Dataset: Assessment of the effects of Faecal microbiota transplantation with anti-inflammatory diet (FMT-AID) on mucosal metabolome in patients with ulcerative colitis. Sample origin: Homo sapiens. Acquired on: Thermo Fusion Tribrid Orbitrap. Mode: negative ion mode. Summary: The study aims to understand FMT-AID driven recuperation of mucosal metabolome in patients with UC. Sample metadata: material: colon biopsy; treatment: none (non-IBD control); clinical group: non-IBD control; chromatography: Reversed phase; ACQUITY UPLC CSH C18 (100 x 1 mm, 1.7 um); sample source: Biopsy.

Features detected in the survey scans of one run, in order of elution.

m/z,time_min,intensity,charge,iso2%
181.8390,1.83,3.8e4,-,-
243.9529,1.83,3.6e4,-,-
128.0395,1.83,3.4e4,-,-
199.8990,1.83,3.4e4,-,-
121.9440,1.83,3.4e4,-,-
126.8811,1.83,3.4e4,-,-
247.9649,1.83,3.2e4,-,-
189.8615,1.83,2.4e4,-,-
255.9088,1.83,2.0e4,-,-
251.8227,1.83,1.9e4,-,-
201.9677,1.83,1.9e4,-,-
214.9883,1.86,2.9e5,-,-
225.8975,1.86,2.5e5,-,-
163.8974,1.86,1.1e5,-,-
128.0385,1.86,1.1e5,-,-
102.9568,1.86,1.0e5,-,-
216.9853,1.86,9.1e4,-,-
339.8538,1.86,8.5e4,-,-
119.9470,1.86,8.4e4,-,-
229.8821,1.86,8.1e4,-,-
341.8508,1.86,8.1e4,-,-
267.9536,1.86,8.1e4,-,-
180.8997,1.86,7.7e4,-,-
135.9019,1.86,7.0e4,-,-
227.8946,1.86,6.6e4,-,-
218.8172,1.86,6.5e4,-,-
258.8194,1.86,6.1e4,-,-
220.8145,1.86,5.7e4,-,-
256.8223,1.86,5.5e4,-,-
200.0403,1.86,5.5e4,-,-
187.8737,1.86,5.5e4,-,-
231.8798,1.86,5.0e4,-,-
219.8629,1.86,4.2e4,-,-
308.0545,1.86,4.0e4,-,-
217.8833,1.86,3.9e4,-,-
136.9098,1.86,3.8e4,-,-
124.8946,1.86,3.3e4,-,-
255.9052,1.86,2.9e4,-,-
337.0195,1.86,2.6e4,-,-
211.1088,1.86,2.4e4,-,-
359.8800,1.86,2.2e4,-,-
136.8939,1.86,2.0e4,-,-
152.0353,1.86,1.9e4,-,-
251.7872,1.86,1.9e4,-,-
126.0197,1.86,1.8e4,-,-
237.8979,1.86,1.7e4,-,-
247.9945,1.88,2.3e5,-,-
254.8976,1.88,2.0e5,-,-
219.8456,1.88,1.4e5,-,-
187.8611,1.88,1.3e5,-,-
295.0940,1.88,1.3e5,1,-
262.9294,1.88,1.2e5,-,-
265.8511,1.88,1.1e5,-,-
222.8301,1.88,1.1e5,-,-
286.8821,1.88,1.1e5,-,-
132.8678,1.88,1.1e5,-,-
224.8271,1.88,1.0e5,-,-
119.9075,1.88,9.5e4,-,-
197.9023,1.88,9.5e4,-,-
263.8528,1.88,8.6e4,-,-
189.8581,1.88,8.6e4,-,-
221.8428,1.88,7.9e4,-,-
217.9314,1.88,5.4e4,-,-
219.9317,1.88,5.4e4,-,-
134.8647,1.88,5.3e4,-,-
253.9084,1.88,5.2e4,-,-
253.8273,1.88,5.2e4,-,-
267.8484,1.88,4.8e4,-,-
129.0321,1.88,4.6e4,-,-
173.0932,1.88,4.5e4,-,-
165.8944,1.88,4.3e4,-,-
229.8744,1.88,4.2e4,-,-
275.8801,1.88,4.0e4,-,-
264.9265,1.88,3.5e4,-,-
261.8135,1.88,3.4e4,-,-
298.9062,1.88,3.4e4,-,-
201.9062,1.88,3.2e4,-,-
261.8513,1.88,3.1e4,-,-
226.8242,1.88,3.0e4,-,-
134.8660,1.88,3.0e4,-,-
229.9606,1.88,2.7e4,-,-
300.9032,1.88,2.2e4,-,-
123.9464,1.88,2.0e4,-,-
137.8991,1.88,2.0e4,-,-
232.8589,1.88,1.9e4,-,-
101.9412,1.88,1.9e4,-,-
314.9012,1.88,1.7e4,-,-
246.9348,1.91,2.7e5,-,-
279.0603,1.91,1.9e5,-,-
213.0130,1.91,1.9e5,-,-
272.9583,1.91,1.6e5,-,-
348.8887,1.91,1.2e5,-,-
257.0783,1.91,1.0e5,-,-
242.0074,1.91,9.6e4,-,-
248.9318,1.91,8.9e4,-,-
350.8858,1.91,8.3e4,-,-
171.9469,1.91,8.1e4,-,-
241.8923,1.91,7.6e4,-,-
151.0197,1.91,4.3e4,-,-
143.9328,1.91,4.0e4,-,-
